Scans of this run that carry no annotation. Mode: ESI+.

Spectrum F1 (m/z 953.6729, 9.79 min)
Mass	int
113.0576	73
133.0855	173
259.1671	55
265.1593	106
340.2953	64
342.3451	117
353.2387	53
415.2527	54
479.2223	66
483.2656	74
681.4745	121
782.5472	92
950.7346	58
953.6728	999

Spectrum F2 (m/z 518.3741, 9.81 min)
Mass	int
184.0787	117
198.9905	53
249.0625	50
300.0158	45
305.1255	456
306.1312	60
323.1968	52
352.1186	70
361.1918	999
362.1995	167
387.1997	55
417.2548	214
473.3091	65
474.3325	76

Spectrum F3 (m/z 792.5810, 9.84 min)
Mass	int
184.0728	999
185.0761	57
605.5489	151
606.5505	60

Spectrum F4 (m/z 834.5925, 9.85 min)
Mass	int
184.0725	999
185.0783	112
236.2359	277
264.2679	488
265.2696	124
282.2806	59
361.2702	122
474.4659	136
475.4702	56
492.4748	716
493.4786	253
816.5815	129
817.5870	60
831.6974	57

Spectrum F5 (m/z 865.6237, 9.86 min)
Mass	int
149.0902	33
184.0731	999
185.0769	71
389.3053	59
520.5174	35
605.5648	42
807.5644	40
865.6198	450

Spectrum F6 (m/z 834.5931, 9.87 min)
Mass	int
184.0733	999
185.0771	87
236.2353	424
264.2678	615
265.2705	127
282.2798	93
361.2713	110
474.4649	166
475.4712	93
492.4761	844
493.4804	312
494.4817	66
816.5812	156
817.5836	94

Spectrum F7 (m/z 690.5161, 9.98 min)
Mass	int
89.0521	28
153.0556	25
184.0732	459
185.0997	27
186.0792	39
255.0831	50
299.2630	32
344.3521	25
351.2140	25
375.2455	28
433.3900	30
498.2628	31
630.5615	34
690.5193	999

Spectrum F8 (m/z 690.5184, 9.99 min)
Mass	int
104.1059	26
155.0092	32
179.0988	23
184.0736	543
185.1200	25
265.2498	23
267.1541	23
280.2629	27
416.4247	27
417.4155	29
531.3354	23
551.5055	35
688.5551	49
690.5186	999

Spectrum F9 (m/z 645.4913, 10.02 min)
Mass	int
252.2667	89
264.2681	479
265.2745	41
282.2787	101
630.6138	27
645.4901	999

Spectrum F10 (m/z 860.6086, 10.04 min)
Mass	int
184.0729	999
185.0778	155
262.2520	167
263.2541	70
500.4812	45
518.4921	240
519.4968	53
856.7008	38
857.7180	101
858.7258	32

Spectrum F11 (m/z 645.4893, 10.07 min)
Mass	int
119.0866	56
252.2662	148
253.2722	31
264.2686	999
265.2704	86
282.2795	205
366.3755	33
630.6185	87
645.4895	95

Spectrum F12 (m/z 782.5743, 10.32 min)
Mass	int
146.9801	65
184.0728	999
337.2732	64
339.2884	43
361.2710	68
599.4983	52
641.5873	32
723.4921	60
782.5654	131

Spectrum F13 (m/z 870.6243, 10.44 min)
Mass	int
86.0977	110
108.0803	49
124.9977	87
184.0724	999
399.2324	51
665.5959	68
687.5632	134
809.5458	52
810.5929	52
811.5566	208
812.5605	127
813.5710	118
814.5797	67
815.5930	147

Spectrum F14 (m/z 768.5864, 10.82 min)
Mass	int
146.9816	36
184.0728	999
563.5394	48
709.5146	123
710.5165	60
768.5866	111

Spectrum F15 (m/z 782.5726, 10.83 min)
Mass	int
146.9832	134
184.0731	999
185.0788	36
337.2740	109
339.2903	53
361.2726	93
362.2730	52
577.5159	58
599.4983	107
641.5824	56
723.4930	122
724.4988	55
780.5930	38
782.5688	205

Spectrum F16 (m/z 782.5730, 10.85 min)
Mass	int
146.9827	101
184.0736	999
337.2708	128
339.2913	87
361.2720	124
362.2802	48
389.3030	53
577.5188	57
599.4937	77
639.5704	46
641.5842	70
723.4935	190
724.4962	46
782.5634	142

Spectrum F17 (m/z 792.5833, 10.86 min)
Mass	int
86.0977	51
146.9825	107
184.0732	999
185.0756	98
589.5565	71
605.5518	133
606.5610	90
611.5402	51
733.5096	85
734.5142	48
735.5297	347
736.5349	100
737.5508	55
792.5845	82

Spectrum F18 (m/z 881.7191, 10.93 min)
Mass	int
146.9807	32
184.0731	999
185.0750	46
556.5251	41
819.6217	102
820.6172	35
878.6929	105
879.7020	68
881.7199	67

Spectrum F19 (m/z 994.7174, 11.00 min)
Mass	int
184.0698	111
337.1700	65
507.3311	76
547.2982	54
627.6438	54
683.5229	64
742.5847	61
749.5488	61
768.5903	124
792.5885	94
794.6730	67
796.6235	88
825.6514	59
994.7196	999

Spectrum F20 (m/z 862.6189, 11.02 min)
Mass	int
184.0733	569
209.1102	147
264.2707	885
265.2696	271
431.3532	244
502.4948	136
503.5018	198
520.5046	999
520.5812	106
521.5111	760
794.6113	302
844.6040	263
845.6099	150
860.6815	141

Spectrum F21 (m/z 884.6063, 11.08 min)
Mass	int
146.9841	20
184.0734	564
185.0824	25
225.0665	20
283.0199	21
425.2133	19
453.2376	23
453.3342	93
538.5132	30
556.5403	23
880.7089	41
881.7162	40
882.7168	67
884.6056	999

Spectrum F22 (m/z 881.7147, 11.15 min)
Mass	int
146.9805	48
163.0753	31
184.0718	999
185.0748	113
538.5151	39
819.6188	46
877.6993	32
878.6942	157
879.6955	85
881.7100	54

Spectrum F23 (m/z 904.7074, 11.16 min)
Mass	int
177.1584	42
184.0729	999
185.0728	74
264.2715	61
283.0238	46
337.1518	50
506.3774	50
520.5021	53
842.6096	54
843.6127	50
901.6714	71
902.6202	61
902.6929	106
904.6998	158

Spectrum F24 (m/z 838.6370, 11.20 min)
Mass	int
146.9806	150
184.0741	999
185.0804	74
305.9774	55
652.5920	60
653.5981	62
776.5900	111
777.5396	71
777.5927	76
834.5941	83
835.5941	71
835.6736	101
836.6262	145
838.6371	94

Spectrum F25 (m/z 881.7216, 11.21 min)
Mass	int
184.0736	999
185.0771	73
819.6215	44
820.6255	31
877.6906	31
878.7007	147
879.6995	77
881.7233	80

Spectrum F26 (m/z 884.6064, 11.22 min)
Mass	int
124.9988	9
184.0738	184
185.0732	7
265.2571	7
538.5189	7
880.7231	13
880.7710	6
881.7186	20
882.7280	19
884.6058	999

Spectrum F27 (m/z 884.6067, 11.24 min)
Mass	int
184.0733	198
185.0709	14
880.7101	8
881.7113	16
882.7281	15
884.6069	999

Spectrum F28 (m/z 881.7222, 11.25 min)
Mass	int
184.0726	999
185.0752	125
819.6223	38
878.6973	64
879.7112	41
881.7171	44

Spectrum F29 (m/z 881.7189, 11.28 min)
Mass	int
184.0730	999
185.0751	100
878.6943	68
879.7041	44
881.7093	58

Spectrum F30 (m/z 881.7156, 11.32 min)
Mass	int
184.0728	999
185.0740	94
819.6125	37
878.7084	108
879.7075	48
881.7026	58

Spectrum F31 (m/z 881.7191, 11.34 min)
Mass	int
184.0722	999
185.0748	60
878.6964	54
879.6934	51
881.7079	47

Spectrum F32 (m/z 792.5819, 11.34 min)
Mass	int
146.9814	70
184.0723	999
185.0736	36
589.5541	52
605.5512	61
733.5055	52
735.5242	122
736.5312	49
788.6219	35
792.5801	37

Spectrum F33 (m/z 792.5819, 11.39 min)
Mass	int
146.9810	51
184.0728	999
185.0742	75
589.5497	47
605.5451	60
735.5292	169
736.5275	33
737.5386	31
792.5905	34

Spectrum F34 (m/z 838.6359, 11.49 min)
Mass	int
181.0858	72
184.0728	999
385.1871	80
652.5400	95
652.5934	69
653.5968	66
654.5964	63
776.6046	71
777.5463	120
778.6063	98
834.6256	62
835.6033	73
835.6688	71
836.6167	118

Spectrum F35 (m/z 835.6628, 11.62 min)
Mass	int
146.9817	452
184.0731	999
363.2828	115
629.5442	119
631.5657	115
651.5234	205
652.6100	175
653.5493	279
775.5341	260
776.5977	470
777.5429	105
777.6096	180
831.6788	161
835.6703	527

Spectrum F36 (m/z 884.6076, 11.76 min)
Mass	int
123.1130	13
136.0954	16
139.0769	11
184.0737	298
185.0762	20
195.0985	11
278.2589	16
309.1374	14
511.4891	12
880.7076	32
881.7158	41
882.6457	12
882.7339	32
884.6065	999

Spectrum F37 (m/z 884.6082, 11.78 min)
Mass	int
184.0721	186
188.0787	22
213.0701	21
286.1374	17
768.5700	20
873.0133	24
879.6985	25
880.7249	18
881.7142	20
882.7378	24
884.6063	999

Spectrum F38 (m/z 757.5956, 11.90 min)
Mass	int
95.0859	82
98.9840	73
135.0490	46
146.9827	48
184.0739	999
267.1216	48
337.2737	211
338.2776	51
339.2907	100
420.3227	44
611.5302	45
613.5496	110
614.5634	129
753.5955	43

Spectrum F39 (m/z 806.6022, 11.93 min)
Mass	int
146.9784	118
184.0729	999
185.0747	183
337.2714	218
361.2726	521
362.2723	119
387.2872	95
389.2998	163
446.3405	114
663.5707	72
666.5856	67
667.5980	150
749.5103	101
804.5900	91

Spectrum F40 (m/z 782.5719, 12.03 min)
Mass	int
146.9835	204
184.0723	999
337.2734	53
363.2857	67
387.2879	47
446.3456	43
577.5197	88
599.4968	70
639.5569	43
641.5866	40
723.5051	129
724.5081	49
725.4908	53
782.5652	235

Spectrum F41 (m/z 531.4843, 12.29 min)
Mass	int
111.0070	87
135.1138	71
137.0985	79
148.0946	84
161.0937	89
179.0635	82
238.1151	85
271.1496	69
279.1554	77
311.1826	76
418.2460	93
428.3210	73
474.1624	73
531.4848	999

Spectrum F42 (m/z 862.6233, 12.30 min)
Mass	int
146.9817	113
184.0715	368
197.0769	112
264.2650	496
284.2858	149
502.4995	190
520.5071	878
521.5124	210
522.5186	567
540.5340	999
541.5353	144
735.5405	120
794.6080	129
844.6101	161

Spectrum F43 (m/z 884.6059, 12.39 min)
Mass	int
184.0723	483
247.0527	63
253.1384	64
318.2065	57
354.1913	78
715.6141	58
720.6132	64
812.6205	70
821.6391	67
880.7093	68
881.5618	70
881.7092	90
882.7368	65
884.6039	999

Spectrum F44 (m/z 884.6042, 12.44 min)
Mass	int
184.0718	429
195.0645	58
283.0091	59
293.1335	46
391.3250	51
486.1811	44
600.4958	42
709.4971	42
818.5913	56
822.5388	47
823.6281	44
881.6962	73
882.7144	79
884.6044	999

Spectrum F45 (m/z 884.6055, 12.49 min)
Mass	int
184.0744	870
185.0739	153
253.1392	86
293.1679	61
298.2275	61
351.1399	63
369.1931	62
387.2812	72
529.2424	67
820.5154	69
822.6380	65
882.6999	91
882.7578	77
884.6089	999

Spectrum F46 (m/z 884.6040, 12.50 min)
Mass	int
146.9842	56
149.1539	59
184.0721	999
193.0861	72
203.0956	69
265.1387	72
509.2654	100
591.2540	55
683.6356	60
880.7334	55
881.7003	124
882.6202	61
882.7281	76
884.6050	805

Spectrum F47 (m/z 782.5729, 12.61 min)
Mass	int
97.1034	53
146.9831	160
184.0730	999
337.2709	39
339.2918	94
361.2733	45
407.2084	35
577.5197	67
578.5100	40
599.4983	91
723.4961	132
724.5099	55
725.5391	32
780.5826	62

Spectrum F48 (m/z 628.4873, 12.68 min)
Mass	int
109.1051	73
129.0215	91
209.0779	111
251.1282	134
255.1108	102
297.1396	66
307.1714	66
325.1556	170
365.1545	109
425.1971	71
429.0839	69
515.4420	67
560.4991	999
561.5051	489

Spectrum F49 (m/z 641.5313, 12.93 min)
Mass	int
149.0837	35
163.0714	35
173.0908	34
237.1066	35
281.1418	38
295.1522	32
313.1703	47
321.1639	28
328.3059	34
393.1854	45
397.2022	30
511.2521	47
639.4879	68
641.5339	999

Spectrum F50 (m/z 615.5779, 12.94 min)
Mass	int
123.0425	94
130.1059	71
139.0378	92
189.1077	77
193.0829	87
196.0684	118
196.1704	82
209.0788	72
321.1233	90
324.1552	70
369.1896	111
393.2197	71
613.3477	92
615.5784	999

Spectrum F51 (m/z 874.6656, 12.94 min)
Mass	int
146.9844	110
184.0724	999
669.6169	130
673.6566	94
683.4913	107
749.5120	100
810.5939	100
815.5887	246
816.5963	195
817.6073	498
818.6173	125
819.6191	280
872.6425	145
874.6578	516

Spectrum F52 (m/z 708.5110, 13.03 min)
Mass	int
184.0719	685
185.0777	176
195.0982	138
261.1440	99
495.2600	480
496.2687	284
551.3299	999
552.3355	209
553.3314	208
607.3902	790
608.3992	518
663.4526	816
664.4551	387
665.4611	140

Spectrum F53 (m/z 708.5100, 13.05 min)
Mass	int
184.0700	330
225.0069	46
439.2061	83
495.2652	811
496.2701	181
551.3279	749
552.3295	449
553.3372	81
607.3876	845
608.3982	472
609.3917	95
663.4515	999
664.4606	512
665.4612	80

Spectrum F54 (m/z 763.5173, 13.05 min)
Mass	int
101.0704	294
120.9639	42
146.9819	57
184.0733	999
185.0773	76
379.2753	36
561.5146	40
563.5530	36
607.3839	49
619.5942	39
707.4974	74
709.5075	75
760.5696	49
761.5921	55

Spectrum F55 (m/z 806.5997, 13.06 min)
Mass	int
141.0990	136
144.1119	247
146.9810	691
184.0733	791
389.2975	182
603.5360	129
625.5165	582
626.5291	215
627.5340	390
749.5145	999
750.5070	253
751.5172	332
760.5309	166
803.5669	144

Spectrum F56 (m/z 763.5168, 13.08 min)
Mass	int
98.0748	34
100.1119	47
101.0720	483
102.0737	55
102.1301	64
146.9854	40
164.0060	63
184.0724	999
185.0755	102
625.5143	34
707.4957	58
709.5088	71
760.5269	35
760.5858	36

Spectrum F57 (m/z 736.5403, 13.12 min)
Mass	int
149.0977	57
184.0731	999
185.0766	178
265.1760	58
321.2005	52
361.2715	109
363.2780	96
378.2837	59
394.3000	58
534.2971	56
607.3877	117
608.4277	59
617.3402	55
734.5654	139

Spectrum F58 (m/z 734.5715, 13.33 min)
Mass	int
184.0728	999
185.0759	104
339.2890	119
340.2935	94
393.2949	46
590.5536	34
591.5685	76
592.5790	70
734.5721	54

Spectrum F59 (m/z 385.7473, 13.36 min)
Mass	int
83.0865	103
135.1146	117
184.0721	999
185.0726	95
190.9615	86
237.9942	89
249.0510	101
254.0049	114
255.0066	100
256.0027	903
274.0095	139
356.2283	221
365.2277	97
374.2395	267

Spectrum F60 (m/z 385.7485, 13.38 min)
Mass	int
135.1185	119
136.9295	140
184.0722	999
236.0675	130
236.2367	199
254.0146	129
255.0099	124
256.0027	995
268.3246	119
274.0118	177
294.1556	117
337.1997	167
356.2269	408
359.0903	122

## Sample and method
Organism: Homo sapiens
MS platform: maXis
Extract: ethyl acetate and methanol
Material: sputum
Clinical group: cystic fibrosis
Method: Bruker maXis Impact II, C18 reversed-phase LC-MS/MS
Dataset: Longitudinal CF Sputum Samples
Keywords: Cystic Fibrosis
